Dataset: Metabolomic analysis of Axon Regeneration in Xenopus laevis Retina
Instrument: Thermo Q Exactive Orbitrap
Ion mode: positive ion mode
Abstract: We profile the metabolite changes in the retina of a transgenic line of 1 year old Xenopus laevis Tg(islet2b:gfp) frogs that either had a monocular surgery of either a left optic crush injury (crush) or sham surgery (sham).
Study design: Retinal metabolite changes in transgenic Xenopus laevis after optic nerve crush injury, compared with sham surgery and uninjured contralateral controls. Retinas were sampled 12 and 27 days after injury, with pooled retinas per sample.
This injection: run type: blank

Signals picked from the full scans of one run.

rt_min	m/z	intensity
3.09	193.1333	2.7e5
3.09	285.3275	2.4e5
3.09	312.3619	1.7e5
3.09	334.2864	1.5e5
3.09	536.3642	1.4e5
3.09	284.3438	1.1e5
3.09	71.0821	1.1e5
3.09	512.0880	9.7e4
3.09	608.3840	8.0e4
3.09	94.0655	6.7e4
3.09	434.2659	6.3e4
3.09	362.3044	6.2e4
3.09	369.4276	5.9e4
3.09	214.2525	5.8e4
3.09	438.3779	4.7e4
3.11	230.2474	1.7e5
3.11	95.0627	6.7e4
3.13	255.1562	6.4e4
3.20	106.0528	1.0e5
3.20	91.8624	6.6e4
3.20	131.0637	5.2e4
3.20	254.1593	5.0e4
3.20	202.0404	4.9e4
3.22	96.0578	1.2e5
3.22	183.1934	8.6e4
3.22	205.1432	8.0e4
3.22	75.1033	4.3e4
3.24	196.0064	1.9e5
3.24	208.1176	1.3e5
3.24	198.0037	6.7e4
3.26	369.3831	5.9e4
3.28	74.0973	5.4e5
3.30	124.0242	3.5e5
3.30	151.0350	2.5e5
3.30	167.1540	1.2e5
3.30	286.2929	1.0e5
3.30	141.1133	8.2e4
3.30	212.2005	8.1e4
3.30	283.0176	8.0e4
3.30	203.9952	6.3e4
3.30	298.1854	4.8e4
3.33	182.0327	2.3e5
3.33	214.9827	1.6e5
3.33	185.0460	1.5e5
3.33	279.1008	1.3e5
3.33	142.1225	7.3e4
3.35	207.0779	3.3e5
3.35	100.0396	2.9e5
3.35	286.3098	1.3e5
3.35	195.0102	5.6e4
3.35	152.9829	5.2e4
3.35	305.2509	4.6e4
3.37	200.0433	1.0e5
3.37	223.1730	8.8e4
3.37	157.1698	7.3e4
3.37	457.2932	6.7e4
3.37	181.1696	5.5e4
3.37	192.1228	3.9e4
3.39	314.3046	5.4e5
3.39	313.3206	5.2e5
3.39	285.2895	5.1e5
3.39	183.0612	5.1e5
3.39	212.9856	4.4e5
3.39	201.0273	4.3e5
3.39	211.0560	1.8e5
3.39	203.0244	1.8e5
3.39	171.9591	1.2e5
3.39	185.0588	9.5e4
3.39	307.0782	7.7e4
3.39	417.2081	5.7e4
3.39	279.1033	5.7e4
3.41	300.3083	1.4e5
3.41	323.1382	6.2e4
3.41	218.0807	5.5e4
3.41	489.3604	5.5e4
3.43	307.0619	2.0e5
3.43	192.1380	7.5e4
3.43	292.2840	5.7e4
3.43	115.0503	5.5e4
3.43	153.1020	4.1e4
3.45	194.0094	3.3e5
3.45	233.1743	3.2e5
3.45	81.0442	1.7e5
3.45	186.0428	1.7e5
3.45	284.3240	1.6e5
3.45	95.0592	1.6e5
3.45	272.2771	1.3e5
3.45	224.9623	1.2e5
3.45	293.0461	1.0e5
3.45	272.2579	9.9e4
3.45	478.2922	7.0e4
3.45	244.2267	6.1e4
3.45	722.5039	5.1e4
3.50	202.0282	5.4e4
3.52	86.0969	3.6e5
3.52	124.1121	1.5e5
3.52	243.0822	1.1e5
3.52	251.2042	9.5e4
3.52	286.2733	7.8e4
3.52	74.1140	7.0e4
